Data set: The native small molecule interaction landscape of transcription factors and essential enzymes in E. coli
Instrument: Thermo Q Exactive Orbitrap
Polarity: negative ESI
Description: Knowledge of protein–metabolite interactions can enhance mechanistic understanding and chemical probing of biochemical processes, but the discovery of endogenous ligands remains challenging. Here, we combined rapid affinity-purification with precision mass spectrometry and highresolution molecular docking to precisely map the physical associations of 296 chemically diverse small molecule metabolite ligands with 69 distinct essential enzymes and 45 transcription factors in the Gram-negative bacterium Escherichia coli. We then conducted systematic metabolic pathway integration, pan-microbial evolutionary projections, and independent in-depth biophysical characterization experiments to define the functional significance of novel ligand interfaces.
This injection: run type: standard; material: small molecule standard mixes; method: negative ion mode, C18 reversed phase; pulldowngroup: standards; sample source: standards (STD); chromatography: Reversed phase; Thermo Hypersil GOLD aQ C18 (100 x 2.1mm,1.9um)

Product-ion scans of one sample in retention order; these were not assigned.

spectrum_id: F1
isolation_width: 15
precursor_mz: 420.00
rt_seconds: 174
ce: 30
174.955: 1000
146.960: 997
264.900: 503
348.017: 384
369.911: 375
306.602: 339
129.449: 330
172.905: 329
138.585: 325
164.927: 314
68.745: 306
75.291: 293
62.445: 292
52.958: 270
56.633: 260
76.979: 252

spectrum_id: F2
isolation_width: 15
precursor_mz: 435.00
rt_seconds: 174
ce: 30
146.960: 1000
174.955: 715
236.905: 277
74.040: 249
227.047: 243
83.303: 235
129.683: 231
78.727: 221
55.680: 214
90.229: 209
53.511: 207
61.891: 197
51.709: 193

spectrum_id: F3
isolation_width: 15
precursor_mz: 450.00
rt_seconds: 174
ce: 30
337.480: 1000
341.982: 884
92.792: 872
98.999: 869
101.592: 864
146.960: 856
55.570: 855
95.607: 797
52.346: 682
51.121: 680

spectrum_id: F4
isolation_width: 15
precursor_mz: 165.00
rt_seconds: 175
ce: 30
68.994: 1000
121.064: 68
116.927: 44
153.091: 20

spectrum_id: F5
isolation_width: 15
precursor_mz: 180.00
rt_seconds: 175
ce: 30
146.960: 1000
118.965: 565
154.946: 124
174.955: 62
112.984: 58
143.932: 45
141.867: 45
68.994: 39
150.953: 36
147.963: 29
172.830: 27
143.864: 26
168.962: 23
174.827: 22
159.877: 22
97.064: 20

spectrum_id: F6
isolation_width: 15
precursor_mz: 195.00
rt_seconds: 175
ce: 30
162.838: 1000
160.841: 863
164.835: 357
173.081: 335
55.018: 315
150.914: 213
139.112: 188
194.905: 185
61.987: 174
170.936: 171
155.107: 151
168.962: 111
71.012: 102
172.885: 87
153.913: 81
143.865: 81
99.924: 79
135.043: 69
59.012: 65
183.102: 65
146.985: 61
143.932: 58

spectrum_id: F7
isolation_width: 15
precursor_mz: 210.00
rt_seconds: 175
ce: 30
180.965: 1000
144.008: 284
142.924: 231
182.963: 198
116.927: 163
177.902: 138
160.934: 138
181.965: 138
169.123: 131
152.970: 118
207.012: 98
204.030: 87
186.914: 85
134.959: 83
197.991: 80
162.954: 79
166.050: 70
59.012: 64
166.992: 61
154.967: 52
141.927: 51
168.902: 49

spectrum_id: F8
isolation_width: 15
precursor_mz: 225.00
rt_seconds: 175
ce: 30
196.943: 1000
211.133: 343
185.874: 288
178.932: 286
167.143: 230
184.876: 214
198.939: 194
187.871: 179
142.924: 140
224.938: 134
177.902: 131
203.023: 119
201.008: 106
183.139: 105
202.886: 103
219.027: 99
180.929: 90
218.031: 89
191.918: 86
152.932: 81
170.943: 80
186.874: 76

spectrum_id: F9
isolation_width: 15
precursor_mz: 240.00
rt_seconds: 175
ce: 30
116.927: 1000
150.914: 841
194.927: 611
196.943: 551
146.960: 530
87.007: 496
210.960: 407
228.871: 287
225.150: 265
174.955: 260
103.000: 248
194.906: 229
233.155: 202
178.931: 197
79.956: 196
97.065: 194
166.993: 187
91.756: 183
234.920: 168
198.993: 161
125.021: 161
153.913: 161

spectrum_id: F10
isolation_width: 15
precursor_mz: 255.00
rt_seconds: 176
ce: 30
255.232: 1000
219.845: 729
210.904: 646
238.900: 506
221.843: 402
130.016: 373
212.900: 332
131.012: 325
59.012: 292
79.956: 219
57.033: 214
146.960: 212
87.007: 200
129.019: 168
115.919: 163
240.895: 146
249.009: 142
120.961: 141
218.032: 140
221.012: 139
214.896: 129
195.174: 122

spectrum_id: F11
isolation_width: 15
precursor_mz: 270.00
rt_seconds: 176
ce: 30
146.960: 1000
59.012: 680
118.965: 470
174.955: 468
79.956: 305
136.931: 284
57.033: 231
248.924: 190
130.983: 175
104.983: 174
220.928: 171
138.927: 170
269.049: 155
134.036: 135
164.926: 134
118.046: 124
246.750: 117
132.980: 109
259.277: 108
87.007: 104
233.861: 103
136.774: 101

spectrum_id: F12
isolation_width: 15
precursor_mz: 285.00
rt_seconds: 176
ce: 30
146.960: 1000
174.955: 636
285.080: 597
120.960: 401
130.982: 374
148.956: 300
183.011: 299
185.013: 236
118.965: 226
283.264: 202
252.979: 158
83.049: 155
79.956: 146
102.987: 141
239.106: 138
158.978: 131
68.994: 128
104.983: 122
57.033: 105
113.127: 104
226.876: 100
222.925: 93
